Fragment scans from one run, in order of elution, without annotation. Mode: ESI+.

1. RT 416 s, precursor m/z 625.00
pico m/z 454.1191, int. 0.26
pico m/z 453.1162, int. 1.00
pico m/z 413.1235, int. 0.16
pico m/z 355.0816, int. 0.25
pico m/z 327.1419, int. 0.14
pico m/z 297.0398, int. 0.29
pico m/z 265.1076, int. 0.15
pico m/z 207.0656, int. 0.38
pico m/z 189.0552, int. 0.15
pico m/z 149.0238, int. 0.65

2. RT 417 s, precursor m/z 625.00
pico m/z 475.0980, int. 0.14
pico m/z 454.1193, int. 0.24
pico m/z 453.1162, int. 1.00
pico m/z 413.1236, int. 0.15
pico m/z 355.0817, int. 0.24
pico m/z 297.0398, int. 0.26
pico m/z 265.1078, int. 0.14
pico m/z 207.0658, int. 0.36
pico m/z 189.0553, int. 0.14
pico m/z 149.0238, int. 0.61

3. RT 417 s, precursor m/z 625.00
pico m/z 475.0984, int. 0.13
pico m/z 454.1195, int. 0.23
pico m/z 453.1163, int. 1.00
pico m/z 413.1239, int. 0.15
pico m/z 355.0818, int. 0.22
pico m/z 297.0404, int. 0.25
pico m/z 265.1077, int. 0.13
pico m/z 207.0658, int. 0.34
pico m/z 189.0555, int. 0.13
pico m/z 149.0239, int. 0.60

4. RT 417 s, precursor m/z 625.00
pico m/z 475.0981, int. 0.13
pico m/z 454.1201, int. 0.23
pico m/z 453.1163, int. 1.00
pico m/z 413.1237, int. 0.14
pico m/z 355.0822, int. 0.22
pico m/z 297.0403, int. 0.24
pico m/z 265.1076, int. 0.13
pico m/z 207.0660, int. 0.35
pico m/z 189.0554, int. 0.12
pico m/z 149.0238, int. 0.60

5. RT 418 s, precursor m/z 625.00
pico m/z 475.0983, int. 0.13
pico m/z 454.1196, int. 0.23
pico m/z 453.1162, int. 1.00
pico m/z 413.1240, int. 0.15
pico m/z 355.0818, int. 0.23
pico m/z 297.0400, int. 0.25
pico m/z 265.1070, int. 0.14
pico m/z 207.0657, int. 0.37
pico m/z 189.0555, int. 0.13
pico m/z 149.0237, int. 0.62

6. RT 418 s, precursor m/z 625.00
pico m/z 454.1196, int. 0.22
pico m/z 453.1162, int. 1.00
pico m/z 425.1581, int. 0.23
pico m/z 413.1238, int. 0.16
pico m/z 355.0817, int. 0.23
pico m/z 297.0403, int. 0.24
pico m/z 265.1070, int. 0.16
pico m/z 225.1971, int. 0.15
pico m/z 207.0660, int. 0.38
pico m/z 149.0238, int. 0.64

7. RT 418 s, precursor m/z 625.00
pico m/z 454.1198, int. 0.22
pico m/z 453.1162, int. 1.00
pico m/z 425.1578, int. 0.44
pico m/z 355.0816, int. 0.25
pico m/z 297.0398, int. 0.25
pico m/z 265.1068, int. 0.21
pico m/z 225.1969, int. 0.54
pico m/z 207.0658, int. 0.48
pico m/z 149.0238, int. 0.75
pico m/z 100.1126, int. 0.23

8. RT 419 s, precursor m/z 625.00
pico m/z 453.1160, int. 0.61
pico m/z 425.1579, int. 0.50
pico m/z 339.1580, int. 0.36
pico m/z 284.2377, int. 0.25
pico m/z 225.1969, int. 1.00
pico m/z 207.0658, int. 0.43
pico m/z 149.0238, int. 0.58
pico m/z 143.1184, int. 0.33
pico m/z 100.1126, int. 0.47
pico m/z 84.0816, int. 0.21

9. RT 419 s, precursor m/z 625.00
pico m/z 453.1156, int. 0.23
pico m/z 425.1582, int. 0.28
pico m/z 339.1573, int. 0.38
pico m/z 284.2379, int. 0.24
pico m/z 272.2378, int. 0.16
pico m/z 225.1970, int. 1.00
pico m/z 207.0657, int. 0.28
pico m/z 149.0238, int. 0.32
pico m/z 143.1182, int. 0.32
pico m/z 100.1127, int. 0.42

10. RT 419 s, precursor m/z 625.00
pico m/z 579.3710, int. 0.22
pico m/z 339.1577, int. 0.43
pico m/z 284.2381, int. 0.29
pico m/z 272.2385, int. 0.22
pico m/z 265.1079, int. 0.21
pico m/z 225.1974, int. 1.00
pico m/z 207.0661, int. 0.33
pico m/z 149.0238, int. 0.31
pico m/z 143.1186, int. 0.31
pico m/z 100.1127, int. 0.43

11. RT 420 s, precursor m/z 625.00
pico m/z 579.3718, int. 0.40
pico m/z 497.1429, int. 0.30
pico m/z 339.1581, int. 0.44
pico m/z 284.2382, int. 0.45
pico m/z 265.1075, int. 0.35
pico m/z 225.1974, int. 1.00
pico m/z 207.0662, int. 0.49
pico m/z 149.0238, int. 0.44
pico m/z 143.1181, int. 0.32
pico m/z 100.1127, int. 0.44

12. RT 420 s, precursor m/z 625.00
pico m/z 579.3729, int. 0.88
pico m/z 497.1432, int. 0.76
pico m/z 413.1248, int. 0.50
pico m/z 284.2382, int. 0.86
pico m/z 272.2386, int. 0.58
pico m/z 265.1077, int. 0.75
pico m/z 225.1976, int. 1.00
pico m/z 207.0663, int. 0.98
pico m/z 149.0240, int. 0.88
pico m/z 100.1129, int. 0.49

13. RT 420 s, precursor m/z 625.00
pico m/z 579.3727, int. 0.88
pico m/z 497.1425, int. 0.56
pico m/z 425.1597, int. 0.51
pico m/z 413.1241, int. 0.64
pico m/z 284.2381, int. 0.80
pico m/z 272.2392, int. 0.51
pico m/z 265.1082, int. 0.81
pico m/z 225.1969, int. 0.46
pico m/z 207.0659, int. 1.00
pico m/z 149.0234, int. 0.84

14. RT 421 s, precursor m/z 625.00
pico m/z 579.3724, int. 0.92
pico m/z 497.1435, int. 0.44
pico m/z 425.1593, int. 0.61
pico m/z 413.1239, int. 0.60
pico m/z 286.2537, int. 0.44
pico m/z 284.2381, int. 0.72
pico m/z 272.2395, int. 0.50
pico m/z 265.1080, int. 0.71
pico m/z 207.0661, int. 1.00
pico m/z 149.0241, int. 0.78

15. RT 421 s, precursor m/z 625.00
pico m/z 579.3716, int. 0.98
pico m/z 425.1597, int. 0.66
pico m/z 413.1240, int. 0.50
pico m/z 286.2540, int. 0.46
pico m/z 284.2381, int. 0.77
pico m/z 280.2067, int. 0.44
pico m/z 272.2392, int. 0.54
pico m/z 265.1083, int. 0.73
pico m/z 207.0661, int. 1.00
pico m/z 149.0241, int. 0.77

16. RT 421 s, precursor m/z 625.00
pico m/z 579.3713, int. 1.00
pico m/z 425.1586, int. 0.52
pico m/z 286.2531, int. 0.42
pico m/z 284.2374, int. 0.68
pico m/z 280.2064, int. 0.40
pico m/z 272.2379, int. 0.42
pico m/z 265.1082, int. 0.64
pico m/z 207.0656, int. 0.77
pico m/z 149.0235, int. 0.63
pico m/z 84.9601, int. 0.37

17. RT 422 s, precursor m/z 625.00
pico m/z 579.3713, int. 1.00
pico m/z 511.1573, int. 0.44
pico m/z 488.2592, int. 0.43
pico m/z 284.2378, int. 0.67
pico m/z 272.2386, int. 0.46
pico m/z 270.2419, int. 0.66
pico m/z 265.1077, int. 0.56
pico m/z 207.0662, int. 0.82
pico m/z 149.0237, int. 0.60
pico m/z 116.0708, int. 0.45

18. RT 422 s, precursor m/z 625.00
pico m/z 579.3719, int. 0.85
pico m/z 488.2589, int. 0.40
pico m/z 330.2654, int. 0.47
pico m/z 284.2377, int. 0.59
pico m/z 272.2384, int. 0.40
pico m/z 270.2426, int. 1.00
pico m/z 265.1080, int. 0.49
pico m/z 207.0659, int. 0.76
pico m/z 149.0242, int. 0.58
pico m/z 116.0708, int. 0.65

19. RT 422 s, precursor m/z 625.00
pico m/z 579.3713, int. 0.68
pico m/z 413.1236, int. 0.37
pico m/z 330.2647, int. 0.48
pico m/z 284.2377, int. 0.49
pico m/z 272.2382, int. 0.35
pico m/z 270.2423, int. 1.00
pico m/z 265.1073, int. 0.41
pico m/z 207.0661, int. 0.71
pico m/z 149.0235, int. 0.47
pico m/z 116.0707, int. 0.66

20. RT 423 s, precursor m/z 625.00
pico m/z 579.3716, int. 0.76
pico m/z 429.1898, int. 0.43
pico m/z 413.1239, int. 0.50
pico m/z 330.2648, int. 0.49
pico m/z 284.2377, int. 0.58
pico m/z 270.2422, int. 1.00
pico m/z 265.1074, int. 0.53
pico m/z 207.0659, int. 0.85
pico m/z 149.0237, int. 0.62
pico m/z 116.0708, int. 0.65

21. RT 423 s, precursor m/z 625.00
pico m/z 579.3718, int. 0.76
pico m/z 429.1891, int. 0.67
pico m/z 413.1240, int. 0.58
pico m/z 284.2380, int. 0.71
pico m/z 272.2385, int. 0.51
pico m/z 270.2421, int. 0.77
pico m/z 265.1078, int. 0.68
pico m/z 207.0657, int. 1.00
pico m/z 149.0241, int. 0.68
pico m/z 116.0710, int. 0.49

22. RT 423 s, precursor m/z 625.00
pico m/z 579.3718, int. 0.52
pico m/z 429.1888, int. 0.73
pico m/z 284.2378, int. 0.60
pico m/z 272.2381, int. 0.40
pico m/z 265.1082, int. 0.61
pico m/z 240.2333, int. 1.00
pico m/z 207.0662, int. 0.83
pico m/z 186.1856, int. 0.50
pico m/z 149.0241, int. 0.60
pico m/z 84.9601, int. 0.38

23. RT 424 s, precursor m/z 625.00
pico m/z 429.1881, int. 0.28
pico m/z 286.2530, int. 0.16
pico m/z 284.2374, int. 0.22
pico m/z 268.2640, int. 0.15
pico m/z 265.1078, int. 0.28
pico m/z 241.2354, int. 0.17
pico m/z 240.2327, int. 1.00
pico m/z 207.0658, int. 0.28
pico m/z 186.1857, int. 0.68
pico m/z 149.0235, int. 0.19

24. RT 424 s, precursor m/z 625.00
pico m/z 511.1583, int. 0.16
pico m/z 429.1894, int. 0.11
pico m/z 284.2375, int. 0.10
pico m/z 268.2646, int. 0.16
pico m/z 265.1079, int. 0.19
pico m/z 241.2363, int. 0.17
pico m/z 240.2329, int. 1.00
pico m/z 207.0653, int. 0.15
pico m/z 186.1859, int. 0.74
pico m/z 149.0241, int. 0.11

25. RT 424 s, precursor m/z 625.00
pico m/z 511.1580, int. 0.22
pico m/z 365.2772, int. 0.09
pico m/z 268.2639, int. 0.15
pico m/z 265.1078, int. 0.19
pico m/z 241.2359, int. 0.16
pico m/z 240.2327, int. 1.00
pico m/z 207.0656, int. 0.12
pico m/z 187.1888, int. 0.09
pico m/z 186.1857, int. 0.70
pico m/z 95.0860, int. 0.10

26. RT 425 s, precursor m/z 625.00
pico m/z 511.1581, int. 0.27
pico m/z 365.2778, int. 0.11
pico m/z 339.1579, int. 0.09
pico m/z 268.2645, int. 0.13
pico m/z 265.1075, int. 0.24
pico m/z 241.2365, int. 0.17
pico m/z 240.2330, int. 1.00
pico m/z 207.0656, int. 0.12
pico m/z 186.1858, int. 0.61
pico m/z 95.0860, int. 0.09

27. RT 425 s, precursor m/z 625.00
pico m/z 511.1577, int. 0.37
pico m/z 509.1423, int. 0.16
pico m/z 365.2778, int. 0.11
pico m/z 268.2646, int. 0.11
pico m/z 265.1075, int. 0.31
pico m/z 241.2361, int. 0.16
pico m/z 240.2327, int. 1.00
pico m/z 207.0658, int. 0.15
pico m/z 186.1859, int. 0.48
pico m/z 149.0239, int. 0.11

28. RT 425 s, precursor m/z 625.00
pico m/z 512.1620, int. 0.12
pico m/z 511.1577, int. 0.48
pico m/z 509.1426, int. 0.37
pico m/z 365.2776, int. 0.12
pico m/z 265.1074, int. 0.43
pico m/z 241.2357, int. 0.16
pico m/z 240.2328, int. 1.00
pico m/z 207.0658, int. 0.21
pico m/z 186.1857, int. 0.40
pico m/z 149.0237, int. 0.15

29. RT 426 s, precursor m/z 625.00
pico m/z 511.1573, int. 0.65
pico m/z 510.1461, int. 0.21
pico m/z 509.1422, int. 0.88
pico m/z 286.2534, int. 0.17
pico m/z 284.2375, int. 0.17
pico m/z 265.1078, int. 0.71
pico m/z 240.2330, int. 1.00
pico m/z 207.0656, int. 0.36
pico m/z 186.1857, int. 0.33
pico m/z 149.0237, int. 0.29

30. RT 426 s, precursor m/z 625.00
pico m/z 623.3974, int. 0.22
pico m/z 511.1570, int. 0.47
pico m/z 510.1452, int. 0.24
pico m/z 509.1422, int. 1.00
pico m/z 286.2530, int. 0.22
pico m/z 265.1079, int. 0.62
pico m/z 240.2328, int. 0.52
pico m/z 207.0656, int. 0.34
pico m/z 149.0236, int. 0.30
pico m/z 91.0547, int. 0.22

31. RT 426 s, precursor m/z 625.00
pico m/z 623.3978, int. 0.31
pico m/z 511.1569, int. 0.43
pico m/z 509.1426, int. 1.00
pico m/z 425.1589, int. 0.32
pico m/z 286.2533, int. 0.27
pico m/z 265.1075, int. 0.63
pico m/z 240.2332, int. 0.26
pico m/z 207.0654, int. 0.40
pico m/z 149.0238, int. 0.35
pico m/z 91.0544, int. 0.32

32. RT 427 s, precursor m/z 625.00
pico m/z 623.3989, int. 0.48
pico m/z 511.1579, int. 0.68
pico m/z 509.1424, int. 1.00
pico m/z 425.1587, int. 0.39
pico m/z 339.1575, int. 0.55
pico m/z 286.2535, int. 0.41
pico m/z 265.1077, int. 0.87
pico m/z 207.0659, int. 0.56
pico m/z 149.0235, int. 0.46
pico m/z 91.0547, int. 0.51

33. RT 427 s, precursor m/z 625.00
pico m/z 623.3985, int. 0.52
pico m/z 511.1584, int. 1.00
pico m/z 509.1432, int. 0.66
pico m/z 339.1575, int. 0.74
pico m/z 286.2534, int. 0.41
pico m/z 284.2379, int. 0.28
pico m/z 265.1078, int. 0.99
pico m/z 207.0658, int. 0.63
pico m/z 149.0238, int. 0.49
pico m/z 91.0544, int. 0.44

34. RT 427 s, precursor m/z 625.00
pico m/z 623.3980, int. 0.38
pico m/z 512.1616, int. 0.26
pico m/z 511.1584, int. 1.00
pico m/z 509.1427, int. 0.42
pico m/z 339.1573, int. 0.56
pico m/z 286.2534, int. 0.25
pico m/z 265.1080, int. 0.87
pico m/z 207.0657, int. 0.53
pico m/z 149.0238, int. 0.41
pico m/z 91.0546, int. 0.23

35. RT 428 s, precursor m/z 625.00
pico m/z 623.3981, int. 0.33
pico m/z 560.2473, int. 0.19
pico m/z 512.1619, int. 0.25
pico m/z 511.1582, int. 1.00
pico m/z 509.1424, int. 0.38
pico m/z 339.1573, int. 0.43
pico m/z 286.2535, int. 0.25
pico m/z 265.1077, int. 0.84
pico m/z 207.0658, int. 0.52
pico m/z 149.0239, int. 0.38

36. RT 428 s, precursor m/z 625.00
pico m/z 623.3980, int. 0.29
pico m/z 512.1617, int. 0.24
pico m/z 511.1581, int. 1.00
pico m/z 509.1434, int. 0.42
pico m/z 339.1574, int. 0.27
pico m/z 298.2542, int. 0.19
pico m/z 286.2538, int. 0.25
pico m/z 265.1082, int. 0.83
pico m/z 207.0664, int. 0.56
pico m/z 149.0240, int. 0.40

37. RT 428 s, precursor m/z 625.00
pico m/z 623.3972, int. 0.32
pico m/z 532.2852, int. 0.30
pico m/z 511.1577, int. 1.00
pico m/z 509.1425, int. 0.52
pico m/z 425.1596, int. 0.32
pico m/z 286.2531, int. 0.30
pico m/z 284.2379, int. 0.25
pico m/z 265.1075, int. 0.93
pico m/z 207.0659, int. 0.63
pico m/z 149.0238, int. 0.50

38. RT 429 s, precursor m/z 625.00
pico m/z 623.3977, int. 0.31
pico m/z 532.2854, int. 0.30
pico m/z 511.1584, int. 0.97
pico m/z 509.1428, int. 0.48
pico m/z 425.1588, int. 0.49
pico m/z 286.2536, int. 0.40
pico m/z 284.2378, int. 0.31
pico m/z 265.1078, int. 1.00
pico m/z 207.0659, int. 0.68
pico m/z 149.0238, int. 0.50

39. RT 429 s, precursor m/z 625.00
pico m/z 569.2004, int. 0.47
pico m/z 511.1577, int. 0.91
pico m/z 509.1423, int. 0.36
pico m/z 425.1596, int. 0.59
pico m/z 298.2531, int. 0.30
pico m/z 286.2534, int. 0.45
pico m/z 280.2066, int. 0.30
pico m/z 265.1077, int. 1.00
pico m/z 207.0661, int. 0.73
pico m/z 149.0235, int. 0.52

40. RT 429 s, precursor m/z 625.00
pico m/z 569.2007, int. 0.70
pico m/z 511.1586, int. 0.92
pico m/z 425.1601, int. 0.56
pico m/z 298.2540, int. 0.39
pico m/z 286.2537, int. 0.53
pico m/z 284.2372, int. 0.37
pico m/z 280.2072, int. 0.34
pico m/z 265.1078, int. 1.00
pico m/z 207.0655, int. 0.77
pico m/z 149.0237, int. 0.53

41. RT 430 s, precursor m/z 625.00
pico m/z 569.1996, int. 0.67
pico m/z 511.1577, int. 0.88
pico m/z 425.1592, int. 0.42
pico m/z 339.1570, int. 0.35
pico m/z 298.2538, int. 0.37
pico m/z 286.2538, int. 0.51
pico m/z 265.1076, int. 1.00
pico m/z 207.0660, int. 0.75
pico m/z 149.0237, int. 0.48
pico m/z 84.9602, int. 0.35

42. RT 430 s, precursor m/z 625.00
pico m/z 569.2003, int. 0.51
pico m/z 519.1833, int. 0.44
pico m/z 511.1580, int. 0.87
pico m/z 425.1600, int. 0.41
pico m/z 339.1572, int. 0.41
pico m/z 298.2534, int. 0.43
pico m/z 286.2534, int. 0.54
pico m/z 265.1074, int. 1.00
pico m/z 207.0659, int. 0.73
pico m/z 149.0241, int. 0.46

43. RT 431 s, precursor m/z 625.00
pico m/z 519.1837, int. 0.52
pico m/z 511.1580, int. 0.77
pico m/z 353.1573, int. 0.79
pico m/z 339.1576, int. 0.47
pico m/z 298.2540, int. 0.49
pico m/z 286.2533, int. 0.52
pico m/z 284.2375, int. 0.40
pico m/z 265.1078, int. 1.00
pico m/z 207.0660, int. 0.76
pico m/z 149.0237, int. 0.48

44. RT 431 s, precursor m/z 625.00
pico m/z 519.1845, int. 0.46
pico m/z 511.1578, int. 0.49
pico m/z 353.1582, int. 1.00
pico m/z 339.1572, int. 0.32
pico m/z 298.2531, int. 0.35
pico m/z 286.2534, int. 0.43
pico m/z 265.1076, int. 0.65
pico m/z 214.2538, int. 0.79
pico m/z 207.0656, int. 0.51
pico m/z 149.0237, int. 0.35

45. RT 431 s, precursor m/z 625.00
pico m/z 519.1841, int. 0.22
pico m/z 511.1579, int. 0.16
pico m/z 353.1581, int. 0.63
pico m/z 298.2539, int. 0.17
pico m/z 286.2533, int. 0.19
pico m/z 265.1075, int. 0.27
pico m/z 215.2568, int. 0.16
pico m/z 214.2535, int. 1.00
pico m/z 207.0659, int. 0.25
pico m/z 149.0242, int. 0.17

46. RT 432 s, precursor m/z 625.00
pico m/z 554.2974, int. 0.10
pico m/z 519.1846, int. 0.14
pico m/z 353.1573, int. 0.39
pico m/z 298.2533, int. 0.10
pico m/z 286.2532, int. 0.12
pico m/z 265.1075, int. 0.15
pico m/z 215.2569, int. 0.15
pico m/z 214.2536, int. 1.00
pico m/z 207.0657, int. 0.15
pico m/z 149.0236, int. 0.11

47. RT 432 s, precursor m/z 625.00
pico m/z 519.1841, int. 0.14
pico m/z 353.1578, int. 0.28
pico m/z 331.1529, int. 0.10
pico m/z 298.2533, int. 0.09
pico m/z 286.2535, int. 0.11
pico m/z 265.1075, int. 0.11
pico m/z 215.2570, int. 0.16
pico m/z 214.2536, int. 1.00
pico m/z 207.0656, int. 0.13
pico m/z 149.0237, int. 0.10

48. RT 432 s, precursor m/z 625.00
pico m/z 519.1835, int. 0.18
pico m/z 353.1575, int. 0.23
pico m/z 331.1525, int. 0.12
pico m/z 298.2533, int. 0.13
pico m/z 286.2535, int. 0.14
pico m/z 265.1078, int. 0.13
pico m/z 215.2570, int. 0.15
pico m/z 214.2536, int. 1.00
pico m/z 207.0657, int. 0.15
pico m/z 149.0242, int. 0.12

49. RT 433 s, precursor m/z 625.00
pico m/z 519.1848, int. 0.47
pico m/z 513.2678, int. 0.73
pico m/z 511.1578, int. 0.40
pico m/z 331.1531, int. 0.22
pico m/z 298.2534, int. 0.29
pico m/z 286.2537, int. 0.33
pico m/z 265.1077, int. 0.29
pico m/z 214.2536, int. 1.00
pico m/z 207.0658, int. 0.34
pico m/z 149.0233, int. 0.27

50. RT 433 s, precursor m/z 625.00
pico m/z 519.1841, int. 0.41
pico m/z 514.2712, int. 0.25
pico m/z 513.2682, int. 1.00
pico m/z 511.1577, int. 0.44
pico m/z 298.2537, int. 0.27
pico m/z 286.2543, int. 0.31
pico m/z 265.1084, int. 0.26
pico m/z 214.2541, int. 0.52
pico m/z 207.0658, int. 0.32
pico m/z 149.0235, int. 0.25

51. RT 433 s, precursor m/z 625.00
pico m/z 519.1853, int. 0.44
pico m/z 514.2707, int. 0.24
pico m/z 513.2678, int. 1.00
pico m/z 511.1585, int. 0.43
pico m/z 298.2539, int. 0.28
pico m/z 286.2533, int. 0.32
pico m/z 265.1082, int. 0.24
pico m/z 214.2543, int. 0.29
pico m/z 207.0661, int. 0.32
pico m/z 149.0240, int. 0.23

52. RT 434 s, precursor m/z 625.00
pico m/z 519.1843, int. 0.56
pico m/z 513.2681, int. 1.00
pico m/z 511.1591, int. 0.44
pico m/z 299.1835, int. 0.42
pico m/z 298.2532, int. 0.38
pico m/z 286.2531, int. 0.44
pico m/z 265.1075, int. 0.30
pico m/z 207.0658, int. 0.40
pico m/z 195.0659, int. 0.45
pico m/z 149.0243, int. 0.30

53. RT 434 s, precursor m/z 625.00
pico m/z 519.1843, int. 0.38
pico m/z 513.2675, int. 0.44
pico m/z 381.1315, int. 0.68
pico m/z 299.1838, int. 0.59
pico m/z 298.2533, int. 0.27
pico m/z 286.2532, int. 0.35
pico m/z 265.1075, int. 0.22
pico m/z 207.0659, int. 0.29
pico m/z 195.0655, int. 1.00
pico m/z 191.0710, int. 0.23

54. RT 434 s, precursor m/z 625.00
pico m/z 569.1996, int. 0.12
pico m/z 519.1843, int. 0.16
pico m/z 382.1353, int. 0.17
pico m/z 381.1314, int. 0.79
pico m/z 359.1500, int. 0.19
pico m/z 299.1841, int. 0.37
pico m/z 298.2536, int. 0.13
pico m/z 286.2529, int. 0.16
pico m/z 195.0656, int. 1.00
pico m/z 191.0711, int. 0.24

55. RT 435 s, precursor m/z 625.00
pico m/z 519.1835, int. 0.09
pico m/z 382.1343, int. 0.18
pico m/z 381.1313, int. 0.91
pico m/z 359.1495, int. 0.20
pico m/z 299.1838, int. 0.24
pico m/z 286.2535, int. 0.10
pico m/z 228.2693, int. 0.20
pico m/z 196.0690, int. 0.10
pico m/z 195.0656, int. 1.00
pico m/z 191.0707, int. 0.24

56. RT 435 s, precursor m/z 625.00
pico m/z 569.2003, int. 0.07
pico m/z 382.1349, int. 0.19
pico m/z 381.1314, int. 0.98
pico m/z 359.1497, int. 0.19
pico m/z 299.1839, int. 0.15
pico m/z 286.2536, int. 0.08
pico m/z 228.2694, int. 0.28
pico m/z 196.0692, int. 0.10
pico m/z 195.0658, int. 1.00
pico m/z 191.0709, int. 0.24

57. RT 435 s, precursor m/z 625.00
pico m/z 569.2007, int. 0.09
pico m/z 382.1348, int. 0.20
pico m/z 381.1314, int. 1.00
pico m/z 359.1497, int. 0.20
pico m/z 299.1845, int. 0.09
pico m/z 286.2534, int. 0.08
pico m/z 228.2693, int. 0.35
pico m/z 196.0692, int. 0.11
pico m/z 195.0657, int. 0.99
pico m/z 191.0709, int. 0.24

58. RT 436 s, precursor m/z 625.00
pico m/z 569.2000, int. 0.16
pico m/z 505.3351, int. 0.10
pico m/z 382.1353, int. 0.18
pico m/z 381.1312, int. 0.96
pico m/z 359.1498, int. 0.20
pico m/z 242.2850, int. 0.12
pico m/z 228.2692, int. 0.42
pico m/z 196.0687, int. 0.10
pico m/z 195.0656, int. 1.00
pico m/z 191.0707, int. 0.24

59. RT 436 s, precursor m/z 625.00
pico m/z 569.2014, int. 0.31
pico m/z 511.1578, int. 0.21
pico m/z 505.3347, int. 0.20
pico m/z 382.1348, int. 0.16
pico m/z 381.1312, int. 0.85
pico m/z 359.1497, int. 0.19
pico m/z 242.2852, int. 0.28
pico m/z 228.2692, int. 0.50
pico m/z 195.0658, int. 1.00
pico m/z 191.0708, int. 0.25

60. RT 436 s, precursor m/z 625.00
pico m/z 569.2006, int. 0.58
pico m/z 511.1580, int. 0.57
pico m/z 505.3346, int. 0.48
pico m/z 381.1315, int. 0.78
pico m/z 298.2531, int. 0.28
pico m/z 286.2531, int. 0.30
pico m/z 242.2849, int. 0.58
pico m/z 228.2691, int. 0.62
pico m/z 207.0655, int. 0.29
pico m/z 195.0658, int. 1.00

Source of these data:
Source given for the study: cover crops
Sample: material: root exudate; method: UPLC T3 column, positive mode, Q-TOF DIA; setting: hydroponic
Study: CoverCrop RootExudates LCMS/MS DIA
Repository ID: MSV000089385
